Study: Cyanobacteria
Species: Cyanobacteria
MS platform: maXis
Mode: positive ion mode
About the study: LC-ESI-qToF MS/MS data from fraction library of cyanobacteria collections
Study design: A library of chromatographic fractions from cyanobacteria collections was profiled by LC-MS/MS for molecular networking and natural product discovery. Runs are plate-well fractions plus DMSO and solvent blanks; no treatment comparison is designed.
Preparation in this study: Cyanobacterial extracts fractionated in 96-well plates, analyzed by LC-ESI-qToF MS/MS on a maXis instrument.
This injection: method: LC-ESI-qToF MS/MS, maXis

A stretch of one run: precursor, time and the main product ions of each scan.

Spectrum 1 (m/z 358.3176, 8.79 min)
> 25 %: 105.0707 122.0946 163.1413 173.0596 293.2289 | 5–25 %: 121.0968 126.1039 151.0350 158.9737 225.0035 231.0987 236.0477 277.1619 293.2028 294.2258 315.1577 318.2771 356.0712

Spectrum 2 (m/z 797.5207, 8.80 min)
> 25 %: 153.0885 185.0475 301.0833 313.2703 373.1061 415.1575 469.2766 617.4345 618.4352 619.4624 635.4481 637.4686 709.4131 710.4161 794.4583 794.5115 795.4850 | 5–25 %: 793.5007

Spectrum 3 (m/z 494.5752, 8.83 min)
> 25 %: 154.8807 226.9512 241.1399 260.7953 267.1591 268.1653 276.0412 285.2412 372.6630 397.2617 437.2511 451.3046 459.3014 463.1697 464.2412 491.2538 491.2957 492.5371

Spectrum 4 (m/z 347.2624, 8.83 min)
> 25 %: 131.0947 147.1162 149.1291 227.1711 252.9736 267.0648 277.1302 281.9219 283.2563 289.1425 301.2058 302.2429 303.2229 306.2769 314.2807 345.1562 345.1983 345.2385

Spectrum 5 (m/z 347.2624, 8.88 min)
> 25 %: 161.1321 187.1472 197.0384 267.0675 277.1894 281.9147 282.8947 284.2555 285.1219 286.2253 301.2144 307.2210 308.2196 317.1977 318.2549 328.2131 345.1581 345.2334

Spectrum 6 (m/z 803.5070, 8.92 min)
> 25 %: 145.0135 258.1912 285.2399 325.2412 349.2415 430.9305 442.8615 447.1398 497.3056 547.2326 551.2845 570.3996 621.4770 640.8221 687.3502 687.3971 754.1122 758.4362

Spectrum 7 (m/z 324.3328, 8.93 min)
> 25 %: 93.0688 109.0654 135.1147 157.0774 157.1248 157.1672 170.1527 180.1746 181.0519 183.1576 199.1472 219.2050 247.2362 261.2372 279.2341 284.2929 321.1902 322.2254

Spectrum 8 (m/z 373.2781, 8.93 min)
> 25 %: 131.8792 138.1389 163.0728 171.0001 175.1107 191.1403 201.0363 243.0992 245.0145 249.1221 289.1724 307.2218 308.2297 312.1729 327.2270 339.1516 342.2264 371.2506

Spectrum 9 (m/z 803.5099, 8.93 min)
> 25 %: 226.9502 232.1682 288.9203 289.1784 329.1735 333.1985 415.1617 497.2984 498.3028 499.3153 545.3395 547.2458 547.2945 549.2759 553.3585 620.4626 636.8922 642.4393

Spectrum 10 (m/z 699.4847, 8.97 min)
> 25 %: 281.1728 519.4016 520.4049 | 5–25 %: 162.1134 171.0599 207.1408 285.2690 313.2719 315.1548 347.2502 354.0912 362.9240 413.1809 446.9958 455.1371 521.4146 669.4284 697.4508

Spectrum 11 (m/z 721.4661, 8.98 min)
> 25 %: 247.1295 247.2099 313.2711 373.2683 465.2089 497.3056 523.3133 719.4119 | 5–25 %: 201.0761 239.2329 302.1935 331.2774 354.1217 448.9090 486.1879 521.4210 657.3770 701.2999

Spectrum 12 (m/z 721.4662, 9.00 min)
> 25 %: 243.0793 247.1243 373.2656 465.2083 466.2082 497.3090 | 5–25 %: 101.0238 145.0519 157.1251 239.2316 291.1454 313.2695 373.3156 374.2655 540.9017 559.3922 705.4125 719.4068

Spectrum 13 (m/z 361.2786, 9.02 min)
> 25 %: 97.1059 144.0782 151.0749 151.1459 158.9624 188.0989 191.1796 226.9478 236.0060 244.7913 247.1167 255.0227 275.1523 297.9640 329.7153 335.7199 359.1319 359.2507

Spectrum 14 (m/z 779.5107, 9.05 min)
> 25 %: 101.0219 179.1053 189.1374 301.1016 348.8535 363.2364 375.0714 383.1629 393.2172 398.3210 469.2743 471.2827 551.2690 603.4260 680.4283 735.3853 777.4691 777.6159

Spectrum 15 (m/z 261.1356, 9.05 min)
> 25 %: 195.1265 259.0843 259.1071 259.1742 259.2230 259.2820

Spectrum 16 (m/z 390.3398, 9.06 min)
> 25 %: 390.3345 | 5–25 %: 149.0292 176.1504 206.9094 251.1626 272.1066 282.1454 321.2410 322.1798 329.2453 338.6615 343.2591 345.3494 352.1661 387.3352

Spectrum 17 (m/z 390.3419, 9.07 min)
> 25 %: 113.0545 177.1125 184.1553 189.9752 191.1758 225.1826 236.9015 245.2168 263.1163 270.2341 319.2238 327.9343 329.2389 350.2810 353.1701 371.2297 373.0952 387.2687

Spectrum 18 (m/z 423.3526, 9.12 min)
> 25 %: 121.0972 137.0188 149.1337 207.0325 216.9152 220.9328 226.9532 251.0775 264.9608 296.0530 301.2191 307.2212 336.0425 337.1177 354.0645 384.2078 391.1125 421.3108

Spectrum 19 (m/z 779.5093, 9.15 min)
> 25 %: 285.2385 469.2766 470.2742 551.2829 642.3788 761.4792 | 5–25 %: 313.2719 333.2015 385.1815 386.1872 511.9424 552.2878 569.3278 578.4522 641.3806 644.3750 693.4138 762.4968

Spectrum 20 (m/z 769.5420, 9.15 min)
> 25 %: 157.0973 226.9463 227.9509 248.1993 274.1880 285.2387 289.1987 297.1318 314.2968 314.8475 389.1065 430.9136 439.1491 498.8950 587.4670 639.8438 766.4986 767.5036

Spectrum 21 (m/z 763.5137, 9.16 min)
> 25 %: 111.1161 157.1222 158.9587 189.0219 226.9487 229.1454 229.2164 275.1644 285.2343 443.2419 469.2760 495.2386 535.2803 536.2971 658.4435 730.6035 736.6304 756.9993

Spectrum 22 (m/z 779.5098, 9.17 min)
> 25 %: 301.0866 333.2034 373.1060 469.2749 499.2413 535.4235 541.2915 542.2991 551.2810 555.3024 612.3857 644.3785 761.4811 762.4928 | 5–25 %: 211.1990 349.2304 611.3667 684.4003

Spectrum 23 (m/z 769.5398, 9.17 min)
> 25 %: 163.1363 175.1317 184.0637 226.9494 314.7415 394.1756 430.9025 439.3339 498.8917 526.3400 559.0378 586.2648 588.4811 739.6476 765.4932 766.4808 767.4991 767.5219

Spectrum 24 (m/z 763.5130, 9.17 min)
> 25 %: 97.0250 202.0166 285.2471 393.4212 439.3660 469.2721 470.2770 498.9438 535.2837 761.5050 | 5–25 %: 107.0791 299.1560 307.2236 354.3047 387.0989 432.3479 441.2871 760.3926

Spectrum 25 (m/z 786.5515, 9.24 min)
> 25 %: 107.0668 226.9493 243.9441 335.2576 336.2659 354.2225 367.2466 539.3625 610.4998 611.5085 620.4792 626.5723 627.4644 652.5155 782.4951 782.5438 783.5287 784.5297

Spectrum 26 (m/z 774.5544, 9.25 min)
> 25 %: 285.2404 447.2781 469.2717 562.4552 653.3837 693.4139 733.4451 771.5096 772.4817 | 5–25 %: 286.2481 293.2031 349.2287 541.2963 551.2709 566.8867 577.4359 583.3470 734.4492

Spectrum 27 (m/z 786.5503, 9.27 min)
> 25 %: 610.4954 611.5042 | 5–25 %: 221.1480 226.9465 295.1760 313.2708 351.2466 473.2923 589.4816 607.4849 608.5291 612.5051 652.4966 654.5420 782.5054 783.5049 784.0692 784.5988

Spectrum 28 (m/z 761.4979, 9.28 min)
> 25 %: 264.2630 282.2796 469.2747 588.5176 589.5185 | 5–25 %: 252.2719 285.2434 300.2846 310.1434 340.2776 341.2034 390.2299 417.8138 499.9266 533.2721 552.4934 570.5034 747.5387

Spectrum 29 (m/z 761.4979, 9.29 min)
> 25 %: 570.5038 588.5185 | 5–25 %: 138.0899 226.9519 264.2639 282.2746 283.2910 300.2841 400.2807 447.2865 469.2766 470.2766 533.2663 534.4950 552.4920 579.4555 589.5236 758.3914

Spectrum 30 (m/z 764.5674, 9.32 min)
> 25 %: 570.5112 588.5180 589.5214 761.4832 762.4851 | 5–25 %: 211.2058 226.9478 252.2707 282.2738 283.2856 285.2409 300.2865 307.2201 314.2789 399.2871 469.2787 534.4841 590.5225

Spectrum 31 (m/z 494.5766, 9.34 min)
> 25 %: 55.9190 136.0907 149.0972 188.0686 193.1215 207.1040 220.9268 226.9523 235.1270 243.3015 271.3158 288.9216 356.9216 420.2228 427.1874 446.2231 459.3516 492.4843

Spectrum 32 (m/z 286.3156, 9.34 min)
> 25 %: 123.1170 149.1342 163.1545 165.1622 180.8355 189.1626 207.1745 253.2172 284.2930 | 5–25 %: 68.8965 95.0825 111.1163 137.0909 139.1117 143.1073 144.0994 171.1431 269.2977

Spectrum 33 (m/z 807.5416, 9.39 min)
> 25 %: 333.2016 497.3040 645.4813 805.5036 | 5–25 %: 239.2332 275.1661 313.2722 362.9280 489.0097 498.3103 551.2833 695.4315 709.4482 737.4694 759.4586 792.5259 803.4406 805.4234

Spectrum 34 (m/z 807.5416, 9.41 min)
> 25 %: 333.2044 497.3044 551.2819 805.5043 | 5–25 %: 165.0922 259.1643 261.2029 288.9251 313.2733 336.2116 337.1283 374.3352 466.2018 494.5621 522.5897 592.3151 710.4429 804.4796

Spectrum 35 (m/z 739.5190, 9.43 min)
> 25 %: 219.1724 275.2000 285.2415 349.2337 559.4344 560.4393 577.4442 | 5–25 %: 105.0684 148.1363 226.9530 278.0049 286.2442 375.2868 490.9349 578.4493 737.4531 737.4918 737.5688

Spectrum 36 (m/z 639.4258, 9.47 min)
> 25 %: 123.0810 153.0482 162.1014 187.1121 254.1430 271.1458 283.2601 283.2835 303.1361 313.2687 316.2029 553.3010 569.3176 609.3226 624.4639 635.3785 637.4079 637.4437

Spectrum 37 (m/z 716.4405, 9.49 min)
> 25 %: 148.9952 173.1309 177.1132 226.9566 280.0698 353.3062 364.1018 424.9117 431.1954 434.2260 462.2314 463.1947 463.2718 521.3400 535.4497 665.4147 713.3624 713.4412

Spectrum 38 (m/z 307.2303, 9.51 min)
> 25 %: 305.1562 | 5–25 %: 228.1474 233.8828 237.0285 247.0667 251.1567 279.1917 295.1980 299.1987 305.0104 305.2113 | ≤ 5 %: 81.9719 247.7461 263.9676 265.2108 287.8680

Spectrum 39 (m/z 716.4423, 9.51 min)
> 25 %: 255.1531 267.1786 285.2474 302.1910 375.2880 383.1792 430.9209 433.2237 442.8795 443.1183 505.8028 515.3369 535.4310 536.4371 537.5338 542.0192 584.9913 650.4224

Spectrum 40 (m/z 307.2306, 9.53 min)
> 25 %: 305.1549 | 5–25 %: 109.1195 156.1609 159.1346 184.8857 206.0881 217.0153 217.1942 219.9867 234.7746 236.1704 256.2247 261.0612 261.0997 263.9084 274.1355 293.1249 301.1424

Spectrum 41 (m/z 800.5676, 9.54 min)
> 25 %: 624.5158 625.5225 | 5–25 %: 123.0431 166.1320 226.9548 313.2677 315.1834 383.3208 398.2870 440.3516 441.2868 497.3079 626.5250 666.5298 667.5354 718.4380 737.4849 739.5944

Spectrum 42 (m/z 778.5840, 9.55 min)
> 25 %: 264.2660 282.2776 584.5229 602.5322 603.5355 | 5–25 %: 252.2708 265.2476 278.2469 283.2777 300.2870 548.5010 566.5145 586.5280 603.5938 604.5390 680.4028 760.5573 761.5615

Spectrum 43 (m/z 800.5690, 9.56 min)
> 25 %: 624.5156 625.5162 | 5–25 %: 226.9529 313.2754 331.1922 340.2710 366.2350 396.2427 398.2871 441.2971 497.3167 516.3014 626.5298 627.5312 666.5172 675.3685 738.5433 | ≤ 5 %: 414.3354

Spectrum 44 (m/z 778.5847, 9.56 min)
> 25 %: 282.2787 602.5350 603.5365 | 5–25 %: 252.2673 264.2655 265.2514 266.2517 270.2753 283.2794 300.2892 301.2898 548.4998 549.5048 566.5067 584.5243 585.5283 604.5383 760.5493

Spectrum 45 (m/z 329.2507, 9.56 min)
> 25 %: 107.1102 138.9661 155.1850 186.2306 257.0507 286.3092 290.1578 291.1928 306.2621 308.9150 327.1897 327.2152

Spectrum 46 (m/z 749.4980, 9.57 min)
> 25 %: 191.1048 216.0373 226.9524 243.9475 250.2138 269.1595 275.1580 313.2609 314.2798 341.2115 345.0975 493.2431 494.2436 497.3082 588.4318 709.3610 747.5330 747.6656

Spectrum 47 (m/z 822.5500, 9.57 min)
> 25 %: 95.0455 149.0971 301.0909 317.2151 341.1049 342.2307 373.1231 390.1718 413.1331 538.3031 573.6698 596.3124 693.9562 756.8364 804.5253 805.5350 819.4926 820.4727

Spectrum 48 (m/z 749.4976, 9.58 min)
> 25 %: 318.2983 493.2381 494.2438 497.3073 522.6233 746.8387 | 5–25 %: 239.2276 257.1472 336.9320 349.1554 396.3421 437.2265 466.5385 570.8577 600.8875 728.0165 745.4647 746.4712

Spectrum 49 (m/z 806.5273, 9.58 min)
> 25 %: 497.3174 802.5568 803.5514 806.5173 | 5–25 %: 125.1343 220.9451 226.9477 293.0170 337.2719 385.7159 437.2848 495.5723 498.3054 551.2983 565.4022 624.5059 626.5315 737.4737

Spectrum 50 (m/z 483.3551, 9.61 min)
> 25 %: 279.1950 480.5461 481.2610 | 5–25 %: 136.1139 161.0537 176.0789 256.3047 280.2023 316.1775 318.2406 327.2356 348.7677 400.2057 439.6925 441.3083 454.3487 481.3367 481.5469

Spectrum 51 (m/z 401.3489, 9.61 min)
> 25 %: 95.0960 175.1085 265.9626 365.3159 383.3299 399.2517 | 5–25 %: 107.0834 119.0830 145.1430 161.1245 173.1334 185.1323 191.1379 217.1622 226.1700 272.2115 283.2596 356.0797

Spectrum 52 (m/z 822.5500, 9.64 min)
> 25 %: 189.1616 202.9968 307.1960 313.2721 363.9415 383.0998 410.7534 520.0762 535.3605 554.9376 596.2977 625.5427 643.4440 668.5229 737.4140 804.5185 819.5378 820.4661

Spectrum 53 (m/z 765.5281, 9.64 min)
> 25 %: 137.0650 175.0607 192.0054 197.1190 244.2147 247.1409 341.1818 365.1157 375.2942 441.2917 469.2753 470.2849 535.2776 537.3070 585.4366 687.4590 761.4901 763.5047

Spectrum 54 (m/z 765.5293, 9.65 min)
> 25 %: 209.1478 211.2047 226.9513 288.9212 430.9081 469.2754 471.2797 498.8939 537.2997 538.3041 603.4523 631.4659 761.4838 762.4825 763.4789 763.5753 | 5–25 %: 418.2534 746.5653

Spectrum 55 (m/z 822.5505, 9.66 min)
> 25 %: 152.1010 161.1140 202.9881 226.9633 239.0479 392.0881 420.2625 445.2429 466.5319 473.3142 496.1071 497.3036 597.3161 695.4448 720.6743 739.4529 804.5152 819.4880

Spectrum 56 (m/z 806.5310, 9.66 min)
> 25 %: 203.0505 331.1834 497.3071 498.3017 549.2620 554.3077 579.4658 802.5486 803.4708 803.5551 | 5–25 %: 215.1105 401.2879 466.2353 536.9407 626.5240 627.5327 772.7639 793.6174

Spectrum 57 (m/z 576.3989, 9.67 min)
> 25 %: 133.1071 134.0825 150.1388 158.9638 165.0868 175.1475 208.1732 236.0325 247.1594 263.2554 285.2431 319.2135 559.4050 565.4136 573.3474 573.4404 573.8947 574.3943

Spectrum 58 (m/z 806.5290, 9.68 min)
> 25 %: 497.3071 498.3079 802.5583 803.5565 | 5–25 %: 131.0732 158.9640 239.2359 291.1960 313.2718 331.1839 428.1253 479.5663 549.2650 550.2603 551.2784 609.3062 625.5355 708.0943

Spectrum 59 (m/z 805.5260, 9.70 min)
> 25 %: 497.3064 498.3086 549.2612 801.5509 802.5519 803.5487 | 5–25 %: 203.1303 226.9471 275.1780 302.1866 331.1906 393.2403 480.5376 550.2781 605.4605 625.5161 673.8913 802.4515

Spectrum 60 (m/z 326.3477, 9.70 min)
> 25 %: 256.2617 | 5–25 %: 83.0709 102.0863 107.9646 133.1486 137.0978 144.1315 158.1523 163.1442 172.1670 175.9626 202.9828 257.2629 259.2635 286.2809 286.3109 309.3244 322.9265

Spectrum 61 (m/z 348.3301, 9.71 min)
> 25 %: 129.0694 211.8829 305.2424 309.1984 313.0742 325.1011 346.2816

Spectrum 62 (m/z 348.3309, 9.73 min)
> 25 %: 151.1234 251.1843 291.1859 328.1694 329.2122 333.2765 335.2779 343.9706 345.6744 346.1223

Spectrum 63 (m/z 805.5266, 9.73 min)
> 25 %: 331.1827 497.3093 498.3097 549.2781 739.4702 801.5029 801.5521 | 5–25 %: 133.1096 226.9502 239.2370 264.9280 411.2511 483.5365 494.5818 550.2618 589.4724 674.8990 803.4797

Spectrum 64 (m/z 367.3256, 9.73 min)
> 25 %: 107.0854 123.1005 133.1027 181.1030 199.1503 240.2684 243.2112 263.1202 265.1516 283.2593 285.1389 307.3009 323.2269 326.3423 329.3169 364.3102 365.0931 365.1796

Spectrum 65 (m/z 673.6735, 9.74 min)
> 25 %: 348.3220 | 5–25 %: 140.0475 145.0997 204.1726 223.1241 239.1990 263.1609 326.3331 348.2600 349.0612 349.3236 350.3249 353.1897 389.3505 510.8629 670.4803 671.3316 671.3875

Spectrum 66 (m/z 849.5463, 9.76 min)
> 25 %: 522.5961 523.5989 | 5–25 %: 135.0015 226.9477 303.1907 447.1229 469.2953 494.5600 495.5684 502.3025 524.6012 557.4024 560.2772 575.2794 653.3696 707.4422 741.3876 794.0842

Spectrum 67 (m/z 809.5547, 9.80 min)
> 25 %: 497.3076 807.5236 | 5–25 %: 113.0569 155.1305 226.9501 291.1995 355.2274 413.1937 430.9345 514.6893 522.5861 672.7344 698.7689 722.4718 741.4579 764.5048 780.8585 789.5131

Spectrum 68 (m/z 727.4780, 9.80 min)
> 25 %: 117.0941 127.0334 197.0465 237.1105 257.1368 283.1656 314.1456 365.1883 396.2654 405.3262 415.1176 421.2430 545.4471 584.2628 624.3023 657.3679 661.4510 725.4659

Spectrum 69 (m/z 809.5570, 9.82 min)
> 25 %: 497.3093 805.5052 806.5139 807.5209 | 5–25 %: 133.1165 313.2774 315.2827 331.1856 333.1750 521.3141 550.2784 599.4159 601.4363 629.4741 647.4706 709.4607 786.4305 789.5115

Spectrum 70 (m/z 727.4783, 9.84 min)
> 25 %: 226.9518 277.1378 277.2058 291.7264 295.1801 321.9117 341.2374 369.2580 376.7922 392.2702 504.1243 513.3990 547.4324 561.4322 676.5448 685.4188 685.4562 725.4695

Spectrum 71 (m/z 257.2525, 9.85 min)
> 25 %: 229.2147 | 5–25 %: 103.0752 117.0968 163.1456 230.2157 231.2212 247.2223 | ≤ 5 %: 95.0943 113.1330 124.1162 125.0937 137.1304 139.1280 143.1071 151.1112 171.1382 189.1124 247.1848

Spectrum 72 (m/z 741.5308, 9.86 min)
> 25 %: 285.2428 561.4475 562.4541 | 5–25 %: 179.1418 211.2013 212.2045 249.2178 265.9593 277.2153 286.2455 351.2554 352.2574 563.4543 564.4617 579.4609 580.4645 581.4711 738.4950

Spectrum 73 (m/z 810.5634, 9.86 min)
> 25 %: 498.3019 499.3063 806.5066 807.5135 808.5131 | 5–25 %: 115.0720 175.1108 206.1539 252.8683 365.0398 373.1126 379.1833 394.8798 421.2388 479.3353 497.3060 498.8956 608.0344

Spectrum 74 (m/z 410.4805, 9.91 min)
> 25 %: 109.0963 175.8431 195.0699 238.1526 252.0736 322.0995 323.2256 335.2984 337.2657 345.2402 368.1633 371.1595 372.1649 378.2135 379.2051 393.3571 406.1704 408.2991
